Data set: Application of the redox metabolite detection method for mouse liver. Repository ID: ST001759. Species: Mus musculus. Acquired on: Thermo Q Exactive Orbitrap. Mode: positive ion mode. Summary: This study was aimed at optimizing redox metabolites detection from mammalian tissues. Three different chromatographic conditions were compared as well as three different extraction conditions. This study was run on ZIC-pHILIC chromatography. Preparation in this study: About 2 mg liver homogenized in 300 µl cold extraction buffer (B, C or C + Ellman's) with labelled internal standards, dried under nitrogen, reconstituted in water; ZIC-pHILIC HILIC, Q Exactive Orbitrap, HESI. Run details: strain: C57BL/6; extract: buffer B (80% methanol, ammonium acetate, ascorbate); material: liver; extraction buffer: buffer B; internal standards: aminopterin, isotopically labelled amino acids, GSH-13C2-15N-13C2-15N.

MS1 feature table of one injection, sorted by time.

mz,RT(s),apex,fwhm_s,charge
186.076,395,3.7e4,54,-
133.105,395,3.1e4,17,-
282.048,395,2.9e4,17,-
344.892,395,2.8e4,30,-
220.133,395,2.6e4,14,-
352.123,395,2.4e4,20,-
130.061,395,2.4e4,23,-
205.118,396,1.4e5,21,-
191.103,396,1.1e5,26,-
312.167,396,6.8e4,113,-
275.160,396,4.2e4,15,-
334.338,396,2.6e4,11,-
84.044,396,2.4e4,11,-
173.119,398,3.1e4,27,-
269.113,398,2.3e4,12,-
224.113,401,6.2e4,21,-
123.080,401,3.0e4,32,-
177.091,401,3.0e4,32,-
306.118,401,2.9e4,9,-
217.107,401,2.7e4,30,-
612.182,401,2.5e4,21,-
601.522,401,2.5e4,35,-
261.144,402,3.0e5,20,1
229.154,402,8.9e4,21,-
283.125,402,3.7e4,23,-
262.165,402,2.9e4,9,-
752.514,402,2.8e4,29,-
449.294,402,2.8e4,12,-
229.199,402,2.7e4,15,-
294.264,402,2.5e4,6,-
144.927,404,1.4e5,62,-
187.108,404,1.2e5,26,-
245.161,404,1.2e5,18,-
367.143,404,9.2e4,17,-
435.300,404,8.2e4,87,-
195.049,404,4.7e4,23,-
520.436,404,4.6e4,134,-
360.201,404,4.2e4,17,-
194.175,404,3.9e4,93,-
200.201,404,3.6e4,8,-
211.180,404,3.2e4,42,-
304.899,404,3.0e4,42,-
877.803,404,2.9e4,12,-
279.180,404,2.9e4,17,-
496.421,404,2.7e4,33,-
234.960,404,2.6e4,14,-
261.242,405,7.8e4,153,-
322.910,405,4.2e4,51,-
217.068,405,3.9e4,17,-
174.039,405,3.7e4,15,-
685.202,405,2.3e4,26,-
218.986,407,1.2e5,20,-
173.067,407,6.7e4,23,-
157.170,407,3.5e4,36,-
292.175,407,3.4e4,14,-
354.124,407,3.0e4,18,-
197.005,408,2.1e5,20,-
153.041,408,7.1e4,20,-
267.059,408,4.1e4,21,-
240.079,408,2.3e4,9,-
175.023,410,2.1e5,23,-
190.997,410,3.3e4,24,-
256.175,410,2.4e4,15,-
282.119,411,2.4e5,21,-
188.128,411,1.9e5,20,-
212.979,411,4.1e4,20,-
291.253,411,2.9e4,42,-
340.268,411,2.9e4,24,-
252.159,413,4.1e4,65,-
220.118,413,3.9e4,27,-
341.397,413,2.7e4,32,-
170.118,413,2.7e4,15,-
185.117,413,2.5e4,12,-
127.050,414,2.8e5,18,-
197.053,414,6.6e4,18,-
314.160,414,3.1e4,15,-
159.149,414,2.9e4,12,-
197.154,414,2.7e4,38,-
332.005,414,2.6e4,14,-
160.181,414,2.4e4,12,-
158.045,416,1.5e5,18,-
119.085,416,9.9e4,6,-
273.048,416,3.3e4,15,-
175.071,417,2.0e5,20,-
304.102,417,1.8e5,18,-
185.165,417,5.6e4,35,-
257.074,419,8.5e4,18,-
188.103,419,3.9e4,18,-
226.097,419,2.7e4,18,-
81.045,419,2.7e4,23,-
195.138,419,2.4e4,23,-
118.091,420,5.8e4,9,-
268.014,420,4.2e4,21,-
243.170,420,2.9e4,11,-
301.990,420,2.8e4,18,-
220.178,420,2.4e4,26,-
220.040,420,2.3e4,15,-
213.123,420,2.3e4,20,-
390.076,422,7.6e4,15,-
220.182,422,3.5e4,50,-
